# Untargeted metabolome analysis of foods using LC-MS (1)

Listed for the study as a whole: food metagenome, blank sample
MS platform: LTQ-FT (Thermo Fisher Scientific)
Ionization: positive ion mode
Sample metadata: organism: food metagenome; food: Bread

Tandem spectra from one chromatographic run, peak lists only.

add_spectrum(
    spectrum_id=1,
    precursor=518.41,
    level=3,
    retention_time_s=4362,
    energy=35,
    peaks=[(500.457, 100), (459.495, 78), (184.114, 24), (199.008, 8)]
)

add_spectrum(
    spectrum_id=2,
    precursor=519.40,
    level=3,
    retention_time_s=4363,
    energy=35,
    peaks=[(501.426, 100), (184.098, 13), (336.280, 13), (483.178, 10), (460.771, 8), (413.857, 7), (460.133, 6), (237.254, 4), (279.122, 4)]
)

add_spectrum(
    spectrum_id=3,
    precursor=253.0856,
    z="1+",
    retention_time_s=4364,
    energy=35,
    peaks=[(150.988, 100), (238.218, 47), (128.943, 17), (225.064, 16), (151.998, 10), (167.031, 8), (197.084, 5), (234.263, 4), (226.230, 4), (169.040, 4), (251.123, 3)]
)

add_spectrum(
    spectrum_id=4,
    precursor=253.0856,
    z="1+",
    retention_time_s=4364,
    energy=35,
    peaks=[(150.966, 100), (238.068, 24), (152.023, 16), (239.118, 11), (129.038, 7), (197.043, 6), (225.166, 6), (179.230, 4), (183.128, 4), (211.071, 3)]
)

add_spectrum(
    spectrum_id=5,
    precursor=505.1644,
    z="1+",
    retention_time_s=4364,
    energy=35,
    peaks=[(253.196, 100), (486.421, 22), (496.565, 17), (487.444, 15), (473.253, 7), (356.358, 4), (171.086, 4), (230.908, 4), (236.148, 4), (464.335, 4), (263.165, 4), (283.217, 3)]
)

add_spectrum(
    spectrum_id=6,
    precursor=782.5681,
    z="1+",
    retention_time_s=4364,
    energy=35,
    peaks=[(236.938, 100), (261.970, 92), (451.147, 80), (768.603, 69), (576.624, 66), (763.919, 62), (643.632, 44), (302.372, 41), (502.478, 38), (746.474, 26), (747.458, 25), (504.379, 23), (468.983, 17), (736.663, 14)]
)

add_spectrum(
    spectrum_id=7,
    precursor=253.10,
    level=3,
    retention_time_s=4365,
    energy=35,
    peaks=[(151.018, 100), (182.042, 56), (157.123, 36)]
)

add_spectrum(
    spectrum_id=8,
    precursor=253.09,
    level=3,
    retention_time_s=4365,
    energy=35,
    peaks=[(151.022, 100), (238.116, 31), (182.001, 14), (226.073, 13), (103.139, 8), (196.788, 8), (129.159, 6), (181.199, 6), (225.033, 6), (184.526, 5), (185.185, 5), (165.228, 4), (167.152, 3)]
)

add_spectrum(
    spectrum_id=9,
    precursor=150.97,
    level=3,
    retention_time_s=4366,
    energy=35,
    peaks=[(107.058, 100), (123.199, 90)]
)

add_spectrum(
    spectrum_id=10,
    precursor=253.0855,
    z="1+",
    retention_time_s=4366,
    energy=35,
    peaks=[(150.955, 100), (151.939, 19), (238.202, 17), (239.146, 7), (225.115, 6), (196.960, 6), (129.011, 5), (226.163, 4)]
)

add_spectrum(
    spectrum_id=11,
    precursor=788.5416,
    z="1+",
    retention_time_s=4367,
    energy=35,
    peaks=[(603.544, 100)]
)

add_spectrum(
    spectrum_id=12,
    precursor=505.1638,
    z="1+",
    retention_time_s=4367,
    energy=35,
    peaks=[(253.060, 100), (486.477, 28), (487.276, 15), (496.321, 14), (455.217, 6), (461.049, 5), (497.135, 5), (441.323, 3), (459.372, 3)]
)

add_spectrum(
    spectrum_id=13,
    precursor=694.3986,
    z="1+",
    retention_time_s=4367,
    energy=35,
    peaks=[(353.281, 100), (514.511, 54), (663.350, 24), (676.794, 19), (599.197, 17), (261.299, 17), (495.177, 16), (497.361, 15), (515.371, 15), (437.510, 15), (614.221, 13), (641.316, 12), (519.455, 12), (675.540, 10), (451.450, 9), (205.075, 8), (659.350, 8), (242.990, 8), (341.336, 8), (285.101, 7), (597.595, 7), (509.567, 6), (381.425, 6), (521.583, 5), (532.432, 4), (550.623, 4), (553.454, 4), (592.791, 4), (405.396, 3), (450.428, 3)]
)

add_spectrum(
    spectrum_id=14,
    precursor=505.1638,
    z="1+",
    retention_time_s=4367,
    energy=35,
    peaks=[(254.041, 100), (253.002, 63), (488.531, 51), (475.160, 39), (496.584, 35), (487.346, 30), (432.181, 17), (441.371, 15), (447.391, 13), (410.400, 9), (373.197, 9), (465.144, 8), (425.101, 7), (183.203, 5), (261.300, 4), (330.334, 4), (350.370, 4), (471.265, 4), (417.504, 4), (469.343, 4), (310.941, 3), (153.054, 3)]
)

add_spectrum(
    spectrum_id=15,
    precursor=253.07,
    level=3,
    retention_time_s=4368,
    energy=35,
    peaks=[(151.035, 100), (238.014, 31), (129.046, 15), (197.097, 14), (225.234, 10), (151.815, 8), (155.110, 6), (179.323, 5), (210.978, 4), (157.174, 3), (169.249, 3)]
)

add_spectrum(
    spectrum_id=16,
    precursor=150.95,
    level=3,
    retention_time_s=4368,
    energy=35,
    peaks=[(107.016, 100), (133.104, 67), (123.182, 50)]
)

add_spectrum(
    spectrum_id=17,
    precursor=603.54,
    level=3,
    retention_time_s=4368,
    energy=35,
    peaks=[(265.390, 100), (529.501, 72), (267.145, 61), (245.277, 55), (247.211, 30), (319.388, 29), (203.375, 15), (341.307, 15), (389.523, 14), (205.221, 11), (283.297, 10), (318.165, 10), (191.345, 10), (201.149, 9), (263.362, 8), (233.274, 8), (218.333, 6), (586.079, 6)]
)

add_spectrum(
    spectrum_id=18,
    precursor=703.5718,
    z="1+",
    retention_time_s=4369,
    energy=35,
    peaks=[(685.405, 100), (626.491, 9), (540.518, 6)]
)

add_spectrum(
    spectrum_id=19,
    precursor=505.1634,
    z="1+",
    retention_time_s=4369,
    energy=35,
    peaks=[(253.074, 100), (487.408, 4)]
)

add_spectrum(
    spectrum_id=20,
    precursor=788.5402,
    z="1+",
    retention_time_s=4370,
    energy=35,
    peaks=[(603.554, 100)]
)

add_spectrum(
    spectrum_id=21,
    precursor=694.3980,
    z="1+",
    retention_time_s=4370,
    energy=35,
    peaks=[(353.185, 100), (514.725, 65), (676.881, 31), (675.590, 16), (261.318, 10), (210.095, 8), (497.351, 8), (284.325, 8), (652.935, 7), (243.221, 6), (664.630, 4), (659.186, 4)]
)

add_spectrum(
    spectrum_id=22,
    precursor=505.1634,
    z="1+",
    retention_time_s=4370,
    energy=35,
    peaks=[(253.177, 100), (254.008, 67), (488.014, 43), (496.563, 29), (488.890, 24), (476.249, 20), (413.687, 14), (367.425, 12), (456.338, 12), (358.158, 10), (420.409, 9), (176.918, 9), (324.744, 8), (206.133, 8), (449.285, 8), (295.240, 6), (291.339, 6), (457.313, 5), (352.108, 5), (493.364, 5), (408.495, 5), (365.111, 5), (412.057, 4), (155.075, 4), (469.364, 4), (404.401, 3), (311.176, 3)]
)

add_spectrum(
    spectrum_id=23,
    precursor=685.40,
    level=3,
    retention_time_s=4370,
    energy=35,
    peaks=[(626.439, 100), (502.421, 51), (351.248, 30), (226.195, 15), (642.193, 12), (204.088, 6), (406.682, 6)]
)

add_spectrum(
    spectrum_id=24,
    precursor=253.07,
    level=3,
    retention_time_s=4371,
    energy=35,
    peaks=[(71.803, 100), (150.995, 52), (168.701, 26), (237.675, 15)]
)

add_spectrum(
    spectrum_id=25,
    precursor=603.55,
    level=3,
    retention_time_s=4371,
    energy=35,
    peaks=[(265.226, 100), (247.195, 55), (529.465, 48), (263.166, 29), (223.346, 23), (389.718, 21), (245.369, 18), (319.289, 17), (244.760, 16), (547.783, 16), (191.320, 15), (215.258, 13), (209.249, 11), (341.491, 10), (175.356, 8), (321.355, 8), (323.368, 8), (204.771, 7), (313.306, 7), (189.228, 6), (283.261, 6), (220.769, 5), (213.460, 5), (193.053, 4)]
)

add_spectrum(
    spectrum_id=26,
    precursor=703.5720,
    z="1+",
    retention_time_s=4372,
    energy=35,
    peaks=[(685.523, 100), (540.896, 11), (580.474, 6), (447.660, 6), (437.407, 5), (428.434, 5), (451.329, 5), (365.255, 5), (562.696, 4), (626.158, 4)]
)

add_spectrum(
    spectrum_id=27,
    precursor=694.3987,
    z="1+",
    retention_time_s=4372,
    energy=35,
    peaks=[(353.246, 100), (514.413, 29), (676.878, 22), (515.147, 21), (261.296, 16), (497.206, 16), (675.938, 16), (335.342, 11), (659.400, 11), (663.397, 9), (243.045, 7), (317.323, 5), (461.557, 5), (568.385, 3), (637.589, 3)]
)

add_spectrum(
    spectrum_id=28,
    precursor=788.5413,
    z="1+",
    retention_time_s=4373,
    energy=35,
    peaks=[(603.504, 100)]
)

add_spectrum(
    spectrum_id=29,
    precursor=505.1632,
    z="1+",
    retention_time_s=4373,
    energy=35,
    peaks=[(253.139, 100), (254.156, 88), (497.079, 77), (487.306, 31), (488.557, 28), (205.959, 14), (335.360, 10), (392.245, 10), (268.176, 8), (418.657, 7), (379.361, 6), (389.386, 5), (431.292, 4), (445.692, 4), (220.891, 4), (405.399, 3)]
)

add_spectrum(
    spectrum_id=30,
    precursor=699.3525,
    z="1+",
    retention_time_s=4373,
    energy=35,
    peaks=[(537.368, 100), (538.461, 18)]
)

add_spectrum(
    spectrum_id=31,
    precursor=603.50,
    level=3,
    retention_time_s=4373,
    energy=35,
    peaks=[(265.334, 100), (529.606, 78), (341.487, 30), (251.827, 26), (319.208, 24), (267.219, 24), (339.652, 22), (199.223, 14), (511.550, 13), (277.181, 12), (227.304, 12), (273.364, 10), (342.166, 9), (229.350, 8), (371.576, 8), (325.550, 8), (321.339, 8), (496.845, 6), (403.605, 6), (247.082, 5), (263.582, 4)]
)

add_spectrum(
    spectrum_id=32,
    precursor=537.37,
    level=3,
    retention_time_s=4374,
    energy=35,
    peaks=[(375.326, 100), (519.255, 20), (185.010, 11), (376.442, 8), (481.464, 4), (166.178, 4)]
)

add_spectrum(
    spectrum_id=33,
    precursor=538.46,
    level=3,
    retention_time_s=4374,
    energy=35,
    peaks=[(259.089, 100), (185.108, 83), (376.253, 24)]
)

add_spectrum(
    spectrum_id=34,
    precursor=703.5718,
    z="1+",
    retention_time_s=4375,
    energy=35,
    peaks=[(685.597, 100), (577.627, 13), (669.224, 7), (622.503, 6), (668.447, 6), (561.234, 5), (626.568, 3), (349.104, 3), (365.371, 3)]
)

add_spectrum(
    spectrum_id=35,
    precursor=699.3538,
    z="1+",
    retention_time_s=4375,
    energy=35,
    peaks=[(537.374, 100), (538.476, 23)]
)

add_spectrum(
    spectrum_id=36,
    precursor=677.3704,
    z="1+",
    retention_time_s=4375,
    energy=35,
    peaks=[(596.520, 100), (424.687, 70), (599.226, 49), (278.750, 47), (658.488, 32), (479.095, 23)]
)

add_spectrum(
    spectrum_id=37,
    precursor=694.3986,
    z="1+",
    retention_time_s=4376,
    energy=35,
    peaks=[(354.177, 100), (353.330, 100), (614.363, 62), (568.633, 34), (449.925, 33), (660.163, 31), (515.947, 26), (498.369, 25), (591.661, 25), (354.915, 22), (537.865, 17), (515.165, 17), (678.429, 17), (441.256, 16), (663.435, 13), (675.345, 10), (455.473, 10), (233.194, 10), (580.799, 7), (677.150, 7), (634.293, 7), (578.568, 6), (551.363, 5), (335.217, 5), (260.998, 5), (661.427, 4), (469.192, 4), (667.901, 3), (244.247, 3)]
)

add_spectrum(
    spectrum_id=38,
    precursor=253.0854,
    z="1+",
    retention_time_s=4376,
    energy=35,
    peaks=[(152.007, 100), (151.111, 97), (239.139, 43), (152.951, 29), (226.152, 17), (198.024, 14), (130.138, 13), (180.070, 10), (128.834, 9), (227.067, 9), (186.189, 7), (240.144, 7), (154.107, 5), (167.123, 5), (197.148, 4), (181.955, 4), (237.276, 4), (238.145, 4), (169.070, 3)]
)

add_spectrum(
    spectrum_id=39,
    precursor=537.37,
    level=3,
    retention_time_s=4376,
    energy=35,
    peaks=[(375.405, 100), (259.079, 26), (376.312, 26), (214.038, 25), (429.514, 21), (202.840, 19), (185.361, 15), (481.463, 11), (211.823, 6)]
)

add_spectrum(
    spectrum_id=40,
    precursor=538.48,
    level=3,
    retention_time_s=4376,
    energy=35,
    peaks=[(375.653, 100), (376.440, 59), (529.376, 22)]
)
